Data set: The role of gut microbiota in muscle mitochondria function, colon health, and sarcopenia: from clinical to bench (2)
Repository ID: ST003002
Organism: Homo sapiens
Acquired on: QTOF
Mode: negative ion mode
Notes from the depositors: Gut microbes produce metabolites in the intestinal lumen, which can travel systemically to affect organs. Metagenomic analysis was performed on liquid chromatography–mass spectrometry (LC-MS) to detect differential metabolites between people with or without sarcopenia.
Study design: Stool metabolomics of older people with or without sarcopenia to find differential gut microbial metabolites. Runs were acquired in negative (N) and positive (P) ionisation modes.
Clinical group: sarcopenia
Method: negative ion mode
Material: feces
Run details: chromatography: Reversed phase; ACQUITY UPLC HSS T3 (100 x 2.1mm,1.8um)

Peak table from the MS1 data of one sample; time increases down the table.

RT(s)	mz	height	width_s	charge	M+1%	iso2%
626	160.841	3.0e2	3	-	-	-
628	197.962	3.4e2	6	-	-	-
631	612.893	3.9e2	30	-	-	-
631	227.201	9.1e2	3	-	-	-
631	239.200	7.0e2	3	-	-	-
632	373.273	5.1e2	3	-	-	-
633	59.015	9.7e2	4	-	-	-
633	138.890	5.8e2	6	-	-	-
633	768.861	4.1e2	146	-	-	-
634	285.242	4.2e2	5	-	-	-
635	283.263	1.8e3	8	-	-	-
635	101.925	3.9e2	25	-	-	-
636	154.943	3.7e2	3	-	-	-
637	255.791	4.7e2	6	-	-	-
637	284.267	4.3e2	7	-	-	-
637	227.201	1.5e3	3	-	-	-
637	239.200	1.3e3	4	-	-	-
638	235.820	4.2e2	11	-	-	-
639	522.331	6.4e2	8	-	-	-
639	249.963	3.6e2	32	-	-	-
642	500.912	5.0e2	165	-	-	-
644	599.364	6.9e2	14	-	-	-
644	114.990	3.6e2	13	-	-	-
644	174.967	3.2e2	4	-	-	-
645	363.208	2.9e2	3	-	-	-
646	327.232	1.0e3	4	-	-	-
647	483.240	4.1e2	4	-	-	-
647	469.911	2.5e2	5	-	-	-
648	311.168	8.9e2	17	-	-	-
648	612.893	3.6e2	8	-	-	-
650	253.216	1.2e3	4	-	-	-
650	138.891	3.3e2	3	-	-	-
651	983.989	3.7e2	32	-	-	-
652	365.245	5.3e2	2	-	-	-
652	174.967	3.0e2	7	-	-	-
653	154.943	3.9e2	3	-	-	-
653	155.865	4.4e2	14	-	-	-
653	255.791	4.1e2	12	-	-	-
654	955.966	2.3e2	6	-	-	-
655	303.231	1.1e3	3	-	-	-
655	236.816	5.9e2	34	-	-	-
657	249.963	4.1e2	10	-	-	-
657	114.990	2.9e2	8	-	-	-
658	241.216	1.2e3	3	-	-	-
658	786.838	3.2e2	3	-	-	-
658	174.967	3.2e2	14	-	-	-
660	234.819	1.8e3	19	1	23	-
661	162.914	6.9e2	10	-	-	-
661	113.926	6.4e2	15	-	-	-
662	258.863	9.1e2	6	-	-	-
662	178.843	4.2e2	3	-	-	-
662	217.853	7.6e2	2	-	-	-
663	365.245	1.3e3	3	-	-	-
663	377.162	1.2e3	2	-	-	-
663	97.931	1.1e3	4	-	-	-
663	529.118	1.1e3	3	-	-	-
663	84.939	1.1e3	4	-	-	-
663	199.850	7.1e2	5	-	-	-
663	280.235	5.5e2	6	-	-	-
663	86.955	5.4e2	3	-	-	-
663	82.954	4.5e2	2	-	-	-
663	481.297	1.0e3	20	-	-	-
663	340.867	5.3e2	3	-	-	-
663	453.215	4.1e2	2	-	-	-
664	83.931	5.9e2	3	-	-	-
664	200.856	4.9e2	2	-	-	-
664	180.842	4.0e2	3	-	-	-
666	786.838	2.7e2	5	-	-	-
666	235.820	3.7e2	6	-	-	-
666	153.868	3.5e2	4	-	-	-
670	190.944	2.9e2	5	-	-	-
670	982.987	1.8e3	39	-	-	-
672	1036.991	6.6e2	215	-	-	-
673	391.261	1.5e3	4	1	20	35
673	455.209	5.9e2	2	-	-	-
674	555.134	4.2e2	2	-	-	-
674	415.304	3.6e2	3	-	-	-
675	174.967	4.9e2	28	-	-	-
675	983.989	4.0e2	35	-	-	-
676	786.838	3.1e2	12	-	-	-
677	253.793	4.0e2	9	-	-	-
678	325.183	8.4e2	23	-	-	-
679	153.868	4.0e2	14	-	-	-
679	465.303	7.7e2	37	1	43	-
680	114.990	3.6e2	14	-	-	-
681	110.984	1.1e3	141	-	-	-
681	159.918	2.8e2	8	-	-	-
682	469.911	3.0e2	2	-	-	-
685	339.199	4.1e2	17	-	-	-
686	146.966	5.5e2	24	-	-	-
687	79.958	3.4e2	14	-	-	-
688	284.931	7.0e2	100	-	-	-
688	236.816	2.6e2	4	-	-	-
689	393.892	1.4e3	154	-	-	-
689	268.953	8.8e2	124	-	-	-
692	153.868	3.8e2	8	-	-	-
692	628.870	3.2e2	4	-	-	-
693	162.914	4.9e2	4	-	-	-
693	612.893	4.3e2	64	-	-	-
694	258.863	4.8e2	22	-	-	-
694	159.918	3.3e2	4	-	-	-
694	138.890	3.1e2	3	-	-	-
695	255.232	1.5e3	6	-	-	-
695	469.911	2.9e2	8	-	-	-
698	364.938	6.9e2	138	-	-	-
698	786.838	2.8e2	7	-	-	-
700	132.900	1.7e3	4	-	-	-
700	243.916	3.4e2	2	-	-	-
700	138.890	2.8e2	2	-	-	-
701	162.913	3.3e2	3	-	-	-
701	190.944	2.9e2	8	-	-	-
702	100.926	1.1e3	6	-	-	-
702	96.959	3.1e2	5	-	-	-
702	628.871	2.6e2	6	-	-	-
702	216.853	1.8e3	4	1	26	-
702	525.323	1.5e3	3	1	31	-
702	340.866	7.1e2	5	-	-	-
702	563.099	6.1e2	3	-	-	-
702	785.333	3.9e2	2	-	-	-
702	79.958	3.5e2	5	-	-	-
703	379.178	1.5e3	3	-	-	-
703	541.318	1.5e3	4	1	31	-
703	118.927	1.2e3	5	-	-	-
703	156.944	9.3e2	6	-	-	-
703	84.939	5.6e2	8	-	-	-
703	481.097	3.8e2	2	-	-	-
703	199.850	3.4e2	2	-	-	-
703	325.183	3.4e2	3	-	-	-
703	97.931	5.1e2	8	-	-	-
703	317.223	3.9e2	4	-	-	-
703	114.989	3.7e2	18	-	-	-
703	101.925	3.4e2	5	-	-	-
703	469.910	3.1e2	4	-	-	-
704	160.938	6.2e2	11	-	-	-
705	243.916	2.8e2	2	-	-	-
706	162.914	3.2e2	2	-	-	-
706	514.891	1.1e3	174	-	-	-
706	983.989	2.9e2	2	-	-	-
708	234.819	4.1e2	12	-	-	-
708	499.915	6.2e2	133	-	-	-
708	529.866	6.0e2	142	-	-	-
709	520.908	9.4e2	153	-	-	-
709	650.865	5.9e2	159	-	-	-
710	628.871	2.9e2	4	-	-	-
711	634.888	5.5e2	146	-	-	-
711	60.988	5.6e2	136	-	-	-
714	983.987	2.9e2	6	-	-	-
714	79.958	2.3e2	4	-	-	-
715	786.838	3.5e2	17	-	-	-
715	113.989	1.7e3	138	-	-	-
716	363.941	8.6e2	154	-	-	-
716	174.967	4.3e2	15	-	-	-
716	628.870	3.5e2	3	-	-	-
717	770.861	4.5e2	181	-	-	-
718	204.970	5.5e2	117	-	-	-
718	269.248	4.6e2	6	-	-	-
720	226.978	7.6e2	71	-	-	-
721	174.967	3.7e2	5	-	-	-
722	612.893	3.3e2	12	-	-	-
722	249.963	4.4e2	62	-	-	-
724	103.977	1.1e3	3	-	-	-
724	197.962	1.0e3	5	-	-	-
724	156.944	6.5e2	3	-	-	-
724	84.938	4.1e2	2	-	-	-
724	118.927	1.8e3	2	-	-	-
724	114.949	1.8e3	3	-	-	-
724	100.926	1.3e3	3	-	-	-
724	201.906	1.0e3	2	-	-	-
724	97.932	6.7e2	2	-	-	-
724	79.958	4.4e2	5	-	-	-
724	485.281	4.2e2	2	-	-	-
725	525.323	9.8e2	4	-	-	-
725	138.019	6.0e2	2	-	-	-
726	445.253	1.2e3	2	-	-	-
726	493.292	9.4e2	4	-	-	-
726	467.276	7.1e2	4	-	-	-
726	101.002	1.4e3	4	-	-	-
726	279.232	7.2e2	4	-	-	-
726	255.232	5.8e2	17	-	-	-
726	483.271	3.1e2	2	-	-	-
727	381.008	1.2e3	2	-	-	-
727	365.030	7.9e2	2	-	-	-
728	201.957	9.8e2	2	-	-	-
728	316.978	4.5e2	8	-	-	-
728	441.016	1.6e3	2	-	-	-
728	157.035	1.3e3	2	-	-	-
728	599.004	9.9e2	2	-	-	-
728	346.011	8.9e2	2	-	-	-
728	202.986	4.7e2	3	-	-	-
728	254.997	4.4e2	7	-	-	-
729	501.025	1.4e3	2	1	47	-
729	756.992	5.9e2	2	-	-	-
729	176.984	5.7e2	2	-	-	-
729	676.989	4.9e2	3	-	-	-
729	535.974	4.6e2	3	-	-	-
729	696.981	4.1e2	4	-	-	-
729	674.991	1.4e3	3	-	-	-
729	694.960	7.3e2	2	-	-	-
729	334.975	6.8e2	7	-	-	-
729	774.967	4.1e2	2	-	-	-
